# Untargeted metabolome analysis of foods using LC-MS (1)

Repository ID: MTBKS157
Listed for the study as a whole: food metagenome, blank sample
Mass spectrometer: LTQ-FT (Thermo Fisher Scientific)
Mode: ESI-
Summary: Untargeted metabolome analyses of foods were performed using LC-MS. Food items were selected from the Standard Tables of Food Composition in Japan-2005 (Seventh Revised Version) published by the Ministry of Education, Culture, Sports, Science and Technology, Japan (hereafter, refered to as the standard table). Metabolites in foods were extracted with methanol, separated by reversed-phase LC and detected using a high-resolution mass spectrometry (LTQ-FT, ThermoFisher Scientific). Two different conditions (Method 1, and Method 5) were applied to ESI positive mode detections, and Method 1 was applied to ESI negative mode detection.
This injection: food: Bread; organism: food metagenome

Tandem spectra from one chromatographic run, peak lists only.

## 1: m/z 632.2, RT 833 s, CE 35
top: 503.2 | high: 290.2 / 340.9 / 383.2 / 424.6 / 425.2 / 443.2 / 596.0 | mid: 221.0 / 262.7 / 566.4 / 572.3 / 586.2 / 588.2 / 593.8 / 594.4 / 596.9 / 613.4 / 614.2 / 615.3 | low: 280.9 / 395.8 / 434.3 / 469.5 / 485.4 / 502.6 / 548.1 / 561.3

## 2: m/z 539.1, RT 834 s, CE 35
top: 503.2 | high: 161.1 / 341.0 / 425.0 / 504.2 | mid: 179.0 / 280.7 / 342.1 / 383.2 / 426.0 / 443.0 | low: 161.9 / 180.1 / 221.1 / 263.1 / 281.7 / 323.1 / 324.2 / 350.1 / 361.0 / 377.1 / 378.2 / 384.1 / 444.0 / 494.0

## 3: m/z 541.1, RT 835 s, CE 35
top: 503.2 / 504.2 | high: 161.0 / 340.9 / 425.0 / 505.3 | mid: 178.9 / 221.1 / 280.9 / 341.9 / 377.1 / 383.2 / 426.1 / 442.9 / 443.9 | low: 162.1 / 222.0 / 323.2 / 379.2 / 384.3 / 385.4 / 407.0 / 444.9 / 485.3 / 495.0 / 498.2 / 521.0 / 523.1

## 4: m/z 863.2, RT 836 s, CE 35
top: 827.2 | high: 665.1 / 707.2 | mid: 341.0 / 442.6 / 503.0 / 545.2 / 587.1 / 749.1 | low: 281.2 / 323.0 / 383.1 / 469.9 / 521.1 / 569.2 / 605.2 / 699.9 / 731.1 / 741.2 / 767.2

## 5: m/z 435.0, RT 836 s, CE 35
top: 306.1 / 323.1 / 355.4 / 361.4 / 377.0 / 378.1 / 389.2 / 398.1 / 399.1 | high: 133.0 / 147.1 / 173.0 / 254.9 / 265.0 / 269.8 / 272.3 / 283.1 / 325.0 / 345.1 / 358.9 / 360.7 / 367.0 / 375.4 / 391.0 / 393.0 / 396.6 / 416.0 / 417.0

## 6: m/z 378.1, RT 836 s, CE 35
top: 160.9 | high: 162.0 / 178.9 / 180.0 / 254.1 / 263.1 / 272.1 / 280.9 / 282.0 / 341.2 / 342.1 / 360.1 | mid: 143.0 / 144.0 / 221.2 / 243.9 / 263.9 / 268.0 / 333.8 | low: 112.9 / 215.1 / 222.0 / 226.9 / 249.2 / 287.3 / 317.8 / 346.1 / 359.0

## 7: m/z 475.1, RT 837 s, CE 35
top: 439.1 | high: 341.0 / 385.2 / 392.7 / 416.9 / 455.1 / 457.1 | mid: 133.1 / 179.0 / 237.1 / 281.0 / 282.8 / 294.9 / 296.7 / 303.2 / 306.4 / 311.4 / 347.1 / 355.2 / 388.4 / 391.0 / 393.3 / 400.8 / 403.2 / 407.0 / 425.0 / 429.0 / 431.9

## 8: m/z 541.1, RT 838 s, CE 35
top: 503.2 | high: 161.0 / 341.1 / 383.2 / 425.0 / 442.9 / 504.2 / 505.2 | mid: 179.0 / 221.1 / 280.8 / 342.2 / 378.3 / 384.2 / 426.1 / 426.9 / 444.0 | low: 199.2 / 262.9 / 343.2 / 358.9 / 379.2 / 385.3 / 444.9 / 482.0 / 497.1 / 521.1 / 523.1

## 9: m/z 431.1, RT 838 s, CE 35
top: 161.0 / 340.9 | high: 179.0 / 413.1 | mid: 251.1 / 280.8 / 296.9 / 302.8 / 310.9 / 333.1 / 355.2 / 370.9 / 373.0 / 384.8 / 395.2 / 411.3 | low: 133.0 / 143.1 / 180.9 / 207.1 / 232.8 / 250.5 / 253.5 / 305.1 / 323.3 / 335.1 / 388.0 / 400.5

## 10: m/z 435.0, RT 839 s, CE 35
top: 289.0 / 306.2 / 323.1 / 377.2 / 397.2 / 398.7 | high: 133.1 / 177.0 / 213.0 / 279.2 / 284.2 / 290.2 / 302.9 / 304.9 / 309.0 / 337.1 / 345.0 / 351.1 / 359.0 / 360.9 / 366.9 / 368.4 / 375.3 / 390.2 / 391.1 / 404.8 / 416.6 / 417.2

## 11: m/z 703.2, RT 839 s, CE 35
top: 545.2 / 587.1 / 665.2 | high: 341.0 / 425.1 / 442.9 / 503.0 / 588.2 / 666.2 / 667.1 | mid: 280.8 / 342.1 / 361.0 / 383.2 / 384.2 / 426.1 / 443.7 / 445.2 / 473.5 / 504.0 / 504.7 / 546.2 / 589.3 / 605.3 / 635.2 / 642.9 / 659.5 / 685.3

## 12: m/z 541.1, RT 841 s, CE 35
top: 503.2 | high: 161.0 / 341.0 / 425.1 / 504.2 / 505.3 | mid: 178.9 / 221.0 / 262.8 / 281.0 / 341.9 / 378.4 / 379.2 / 383.2 / 424.5 / 426.1 / 442.9 / 444.1 / 521.2 | low: 264.0 / 280.2 / 281.9 / 323.3 / 343.1 / 361.1 / 384.2 / 445.0 / 494.9

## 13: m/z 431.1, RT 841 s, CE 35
top: 161.0 / 341.1 | high: 179.0 / 280.9 | mid: 142.8 / 262.9 / 296.9 / 311.1 / 332.9 / 362.9 / 370.9 / 393.0 / 395.1 / 413.0 | low: 148.9 / 161.8 / 189.0 / 211.0 / 215.1 / 223.3 / 250.9 / 305.1 / 322.9 / 343.0 / 346.9 / 372.0 / 373.2 / 385.2

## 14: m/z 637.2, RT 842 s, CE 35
top: 412.3 / 503.2 / 600.7 | high: 294.9 / 340.7 / 383.3 / 415.5 / 425.0 / 443.0 / 507.1 / 511.0 / 582.9 / 591.2 / 599.1 / 619.1 | mid: 255.3 / 293.9 / 346.8 / 406.8 / 413.1 / 502.3 / 521.2 / 525.0 / 542.2 / 569.0 / 577.0 / 580.2 / 606.7

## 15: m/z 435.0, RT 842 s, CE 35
top: 305.0 / 377.1 / 399.2 | high: 155.0 / 255.0 / 273.0 / 301.0 / 306.3 / 308.9 / 331.1 / 332.3 / 333.1 / 345.2 / 363.1 / 371.8 / 389.1 / 391.1 / 396.4 / 397.1 / 401.1 / 417.0 | mid: 132.9 / 243.0 / 287.0 / 318.0 / 367.3 / 375.3 / 398.4

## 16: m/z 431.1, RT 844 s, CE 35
top: 161.1 / 341.1 | high: 178.9 / 280.7 | mid: 142.8 / 251.0 / 333.1 / 371.1 / 373.3 / 385.1 / 395.0 / 413.2 | low: 132.8 / 221.1 / 245.1 / 263.0 / 296.9 / 305.0 / 311.2 / 314.4 / 319.1 / 323.0 / 330.9 / 354.2 / 356.9 / 387.1 / 392.9 / 413.9

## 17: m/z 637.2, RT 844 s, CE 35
top: 503.1 / 600.9 | high: 237.0 / 295.1 / 510.9 / 563.2 / 590.9 | mid: 196.3 / 242.1 / 294.3 / 337.0 / 339.1 / 341.3 / 376.8 / 383.3 / 425.2 / 429.1 / 466.0 / 507.8 / 518.8 / 520.7 / 548.8 / 558.4 / 592.3 / 599.1 / 604.7 / 605.4 / 618.7

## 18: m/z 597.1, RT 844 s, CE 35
top: 560.9 | high: 255.2 / 441.2 / 470.5 / 551.1 | mid: 279.2 / 328.4 / 366.9 / 398.8 / 447.2 / 448.7 / 455.7 / 463.0 / 477.2 / 479.4 / 481.0 / 483.0 / 506.1 / 522.9 / 536.9 / 559.0 / 561.5 / 578.8 | low: 273.1 / 345.1 / 435.3 / 439.2 / 507.9

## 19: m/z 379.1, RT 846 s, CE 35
top: 160.9 / 341.1 | high: 179.0 / 262.9 / 280.7 | mid: 143.0 / 162.0 / 163.0 / 180.1 / 221.0 / 342.1 / 343.2 | low: 112.9 / 124.9 / 127.8 / 130.9 / 254.0 / 264.0 / 267.1 / 272.1 / 281.6 / 289.1 / 311.1 / 321.1 / 323.0 / 324.1 / 335.1 / 361.2

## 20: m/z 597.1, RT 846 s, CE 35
top: 561.1 | high: 441.2 / 506.2 / 558.6 | mid: 235.0 / 279.2 / 341.9 / 397.0 / 398.9 / 399.5 / 416.5 / 432.4 / 449.0 / 463.1 / 512.7 / 523.0 / 525.1 / 536.9 / 539.2 / 540.1 / 550.6 / 553.6 / 578.8 | low: 245.1 / 374.4 / 482.6 / 507.4 / 523.9

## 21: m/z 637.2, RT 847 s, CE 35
top: 295.0 / 383.2 / 424.9 / 503.1 / 547.0 / 600.5 | high: 292.8 / 486.8 / 516.7 / 539.3 / 549.1 / 562.6 / 565.2 / 568.9 / 590.5 / 598.9 / 619.0 / 619.9 | mid: 221.2 / 280.6 / 323.2 / 331.2 / 340.4 / 411.0 / 443.3 / 444.9 / 521.4 / 593.2

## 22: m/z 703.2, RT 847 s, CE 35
top: 340.9 / 425.0 / 545.3 / 587.2 / 665.2 | high: 280.8 / 361.1 / 383.2 / 442.8 / 502.8 / 503.9 / 505.0 / 546.1 / 588.1 / 666.2 / 667.3 | mid: 221.1 / 271.0 / 341.9 / 342.9 / 384.4 / 425.9 / 443.5 / 547.2 / 589.1 / 605.1 / 606.0 / 614.3

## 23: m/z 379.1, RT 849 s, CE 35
top: 161.0 | high: 178.9 / 281.0 / 341.2 | mid: 143.0 / 162.0 / 179.9 / 221.1 / 263.1 / 282.0 / 342.1 / 343.2 | low: 112.9 / 119.0 / 163.0 / 217.0 / 222.0 / 223.1 / 254.1 / 262.4 / 263.8 / 267.2 / 272.3 / 321.2 / 323.4 / 333.0 / 360.3 / 361.1

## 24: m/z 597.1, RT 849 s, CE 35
top: 561.0 | high: 427.0 / 506.6 / 550.8 | mid: 279.2 / 313.2 / 338.2 / 367.0 / 416.0 / 419.3 / 441.3 / 449.1 / 463.0 / 465.0 / 469.1 / 483.0 / 485.1 / 505.6 / 508.9 / 520.6 / 522.9 / 537.3 / 539.0 / 552.8 / 558.7 / 561.8 | low: 382.7 / 431.2

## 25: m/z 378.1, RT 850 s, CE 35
top: 160.9 / 162.0 / 341.1 / 342.1 | high: 179.1 / 180.0 / 280.9 / 282.2 | mid: 112.9 / 119.2 / 120.0 / 142.9 / 144.0 / 215.1 / 216.2 / 221.0 / 222.1 / 249.2 / 254.2 / 262.8 / 263.8 / 281.6 / 320.1 / 323.8 / 333.9 / 360.1 | low: 272.0 / 306.0

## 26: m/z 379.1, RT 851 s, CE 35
top: 161.0 / 179.0 | high: 280.9 / 341.0 | mid: 113.0 / 143.0 / 162.0 / 180.0 / 221.1 / 262.7 / 281.9 / 322.9 / 342.0 / 343.0 | low: 118.9 / 148.9 / 162.9 / 217.1 / 245.1 / 254.1 / 259.1 / 289.0 / 305.0 / 310.7 / 324.1 / 333.0 / 359.2 / 360.5

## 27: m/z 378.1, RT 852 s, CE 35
top: 161.0 | high: 162.1 / 179.0 / 180.0 / 280.9 / 282.0 / 341.1 / 342.1 | mid: 143.1 / 214.9 / 221.2 / 254.1 / 263.8 / 360.0 | low: 113.0 / 144.1 / 243.8 / 249.2 / 250.8 / 251.7 / 257.1 / 263.0 / 272.2 / 304.1 / 318.0 / 322.3 / 323.1 / 334.0

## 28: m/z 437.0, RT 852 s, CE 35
top: 390.9 / 401.1 / 419.1 | high: 303.2 / 311.1 / 339.2 / 346.0 / 347.2 / 365.3 / 394.2 / 397.9 / 399.1 | mid: 147.1 / 158.9 / 170.9 / 269.9 / 281.2 / 283.1 / 286.8 / 304.9 / 310.2 / 317.2 / 319.3 / 321.1 / 327.0 / 369.0 / 379.2 / 392.9

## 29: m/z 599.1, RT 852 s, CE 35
top: 562.6 | high: 332.9 / 561.2 / 563.5 | mid: 201.9 / 212.0 / 257.1 / 290.3 / 308.0 / 389.0 / 419.1 / 427.0 / 442.1 / 465.2 / 473.1 / 482.1 / 489.3 / 502.5 / 503.1 / 511.3 / 522.8 / 539.2 / 553.1 / 569.3 / 578.6 / 581.3 | low: 441.4 / 467.0

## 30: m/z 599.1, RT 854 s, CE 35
top: 563.1 | high: 256.9 / 310.8 / 441.2 / 468.1 / 487.0 / 501.0 / 511.2 / 514.8 / 525.1 / 530.7 / 537.9 / 561.1 / 567.2 / 579.1 / 581.3 | mid: 208.1 / 254.7 / 269.0 / 370.8 / 426.2 / 463.1 / 470.3 / 472.9 / 483.5 / 508.6 / 523.0 / 539.2

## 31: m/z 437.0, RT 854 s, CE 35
top: 347.1 / 391.0 / 398.9 | high: 256.8 / 259.4 / 281.1 / 289.0 / 305.0 / 309.0 / 310.7 / 325.1 / 327.0 / 357.4 / 362.9 / 369.3 / 377.2 / 378.8 / 393.2 / 401.0 / 419.0 | mid: 142.7 / 191.9 / 275.2 / 311.4 / 321.2 / 348.9 / 407.3 / 417.2

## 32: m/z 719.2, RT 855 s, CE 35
top: 377.0 / 681.0 / 683.1 | high: 214.9 / 399.0 / 455.4 / 561.5 / 563.3 / 573.4 / 590.3 / 659.0 / 672.9 | mid: 249.1 / 287.1 / 458.6 / 467.9 / 518.8 / 521.0 / 539.1 / 551.3 / 553.0 / 584.8 / 599.1 / 610.1 / 629.2 / 688.3 / 699.0 / 700.3

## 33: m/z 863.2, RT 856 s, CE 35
top: 665.1 / 827.2 | high: 707.3 | mid: 323.2 / 341.0 / 383.3 / 442.9 / 502.9 / 545.2 / 587.2 / 605.0 / 749.1 / 767.0 | low: 359.3 / 424.9 / 485.2 / 521.1 / 646.9 / 683.2 / 774.5 / 803.2 / 809.2 / 825.3

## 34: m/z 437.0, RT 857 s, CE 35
top: 347.1 / 391.1 / 401.1 | high: 133.0 / 223.0 / 281.4 / 302.9 / 321.4 / 325.0 / 337.2 / 346.3 / 359.2 / 377.0 / 379.1 / 380.0 / 392.9 / 399.3 / 416.3 / 418.1 / 419.1 | mid: 147.0 / 239.0 / 316.1 / 327.1 / 365.2 / 378.2 / 400.0 / 405.2

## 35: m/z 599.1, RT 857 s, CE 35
top: 464.9 / 509.0 / 560.9 / 562.5 / 563.3 | high: 255.0 / 256.8 / 301.1 / 333.2 / 390.3 / 410.3 / 418.9 / 447.7 / 517.9 / 556.0 / 581.1 | mid: 227.2 / 275.0 / 346.9 / 401.1 / 430.2 / 503.0 / 507.2 / 537.5 / 539.2 / 540.9 / 541.7 / 552.8

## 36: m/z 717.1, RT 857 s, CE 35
top: 683.4 | high: 376.3 / 377.1 / 399.1 / 521.0 / 561.1 / 681.2 | mid: 214.1 / 215.0 / 357.3 / 394.0 / 472.7 / 496.2 / 512.9 / 556.3 / 561.9 / 592.6 / 598.7 / 602.0 / 621.0 / 642.3 / 644.5 / 658.1 / 659.3 / 673.5 / 674.5 | low: 590.0 / 612.8

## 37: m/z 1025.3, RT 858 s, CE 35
top: 989.4 | high: 665.0 / 827.0 / 988.7 | mid: 869.3 / 984.6 | low: 341.3 / 424.9 / 485.3 / 503.0 / 521.0 / 605.0 / 665.6 / 749.0 / 907.2 / 935.4 / 987.3

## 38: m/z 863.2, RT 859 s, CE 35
top: 827.1 | high: 502.8 / 665.0 / 707.3 | mid: 340.9 / 424.9 / 442.8 / 545.2 / 587.0 / 605.0 / 749.1 / 766.5 | low: 280.9 / 323.1 / 371.2 / 383.2 / 520.9 / 585.1 / 767.3 / 788.5 / 804.6 / 825.1 / 843.7

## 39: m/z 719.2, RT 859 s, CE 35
top: 682.9 | high: 214.2 / 214.8 / 377.0 / 399.9 / 408.8 / 442.9 / 590.9 / 598.7 / 606.8 / 623.1 / 629.0 / 672.6 | mid: 212.9 / 431.2 / 562.2 / 620.1

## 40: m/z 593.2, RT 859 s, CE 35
top: 503.2 | mid: 251.0 / 340.8 / 383.2 / 425.1 / 504.1 / 519.1 / 555.0 / 556.9 | low: 263.1 / 274.9 / 280.5 / 281.2 / 305.1 / 322.7 / 443.0 / 458.9 / 473.0 / 476.4 / 497.2 / 533.0 / 535.1 / 549.5

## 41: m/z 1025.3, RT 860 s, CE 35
top: 989.2 | high: 827.1 | mid: 665.0 / 869.6 | low: 340.8 / 413.2 / 503.1 / 545.3 / 587.1 / 647.3 / 707.4 / 749.3 / 767.1 / 809.3 / 826.5 / 909.1

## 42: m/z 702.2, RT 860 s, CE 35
top: 587.2 / 665.2 | high: 341.0 / 383.2 / 425.1 / 442.9 / 502.5 / 503.1 / 545.2 / 546.3 / 588.2 / 666.3 | mid: 221.0 / 263.0 / 280.9 / 340.3 / 342.1 / 384.3 / 426.1 / 503.9 / 605.0 / 606.2 | low: 322.9 / 444.0 / 537.2 / 569.0 / 586.5 / 629.5

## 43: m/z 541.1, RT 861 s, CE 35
top: 503.2 / 504.2 | high: 161.0 / 341.0 / 425.0 / 505.3 | mid: 179.0 / 281.0 / 342.0 / 378.3 / 383.2 / 384.2 / 426.0 / 442.8 | low: 161.9 / 221.0 / 282.1 / 323.0 / 324.1 / 343.1 / 349.0 / 377.4 / 379.1 / 407.0 / 421.3 / 427.0 / 443.8 / 475.0

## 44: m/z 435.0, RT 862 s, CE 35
top: 399.0 | high: 306.9 / 321.0 / 322.1 / 323.0 / 337.2 / 345.0 / 377.1 / 388.9 / 391.1 | mid: 167.0 / 232.9 / 248.8 / 257.1 / 272.6 / 273.4 / 305.1 / 316.9 / 325.0 / 332.9 / 343.8 / 346.2 / 346.8 / 361.2 / 363.3 / 373.4 / 375.1 / 416.9

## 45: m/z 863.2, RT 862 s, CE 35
top: 827.1 | high: 605.1 / 665.0 | mid: 340.9 / 383.2 / 425.1 / 442.8 / 502.9 / 545.2 / 587.1 / 707.3 / 749.0 / 767.3 | low: 323.2 / 443.4 / 485.1 / 519.4 / 520.7 / 748.2 / 766.5 / 808.9 / 824.9

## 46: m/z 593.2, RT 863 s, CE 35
top: 503.3 | high: 341.0 / 502.7 | mid: 250.9 / 425.0 / 442.8 / 557.1 | low: 249.0 / 280.9 / 361.3 / 383.2 / 412.9 / 448.7 / 456.8 / 473.1 / 477.2 / 481.1 / 494.7 / 517.2 / 533.3 / 534.7 / 547.2 / 548.9 / 555.0 / 572.9 / 574.8

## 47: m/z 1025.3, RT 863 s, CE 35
top: 989.2 | high: 827.0 | mid: 502.8 / 545.3 / 665.2 / 766.8 / 869.2 | low: 383.4 / 443.2 / 503.5 / 520.7 / 557.0 / 605.4 / 749.0 / 809.6 / 853.9 / 867.2 / 881.1 / 1007.0

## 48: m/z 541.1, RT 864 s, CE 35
top: 503.2 / 504.2 | high: 161.0 / 341.0 / 425.0 / 505.3 | mid: 179.0 / 281.0 / 341.9 / 379.2 / 383.2 / 384.1 / 442.9 / 443.9 | low: 161.9 / 179.9 / 221.2 / 222.2 / 262.8 / 323.1 / 360.9 / 377.3 / 378.1 / 384.9 / 425.9 / 427.1 / 467.0 / 494.9

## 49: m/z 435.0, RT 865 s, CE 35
top: 279.2 / 322.8 / 359.3 / 361.1 / 376.9 / 399.2 / 416.9 | high: 161.1 / 167.1 / 168.7 / 265.0 / 265.6 / 309.0 / 343.2 / 345.0 / 366.7 / 372.2 / 375.0 / 396.7 / 398.6 | mid: 147.0 / 156.1 / 236.9 / 292.8 / 316.1 / 344.0 / 347.1 / 417.7

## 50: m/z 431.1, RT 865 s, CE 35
top: 161.0 / 341.1 | high: 179.1 / 280.9 | mid: 131.1 / 178.4 / 251.1 / 263.0 / 305.2 / 311.0 / 333.0 / 340.5 / 370.9 / 373.3 / 384.9 / 395.0 / 413.1 | low: 142.9 / 233.1 / 268.9 / 274.1 / 297.0 / 318.8 / 323.5 / 341.9 / 343.0 / 386.6 / 410.9

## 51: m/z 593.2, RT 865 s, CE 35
top: 503.2 | high: 340.9 | mid: 251.1 / 383.3 / 413.0 / 425.0 / 442.8 / 546.8 | low: 221.1 / 249.0 / 263.1 / 280.8 / 473.0 / 504.3 / 505.2 / 533.0 / 535.0 / 556.3 / 557.2
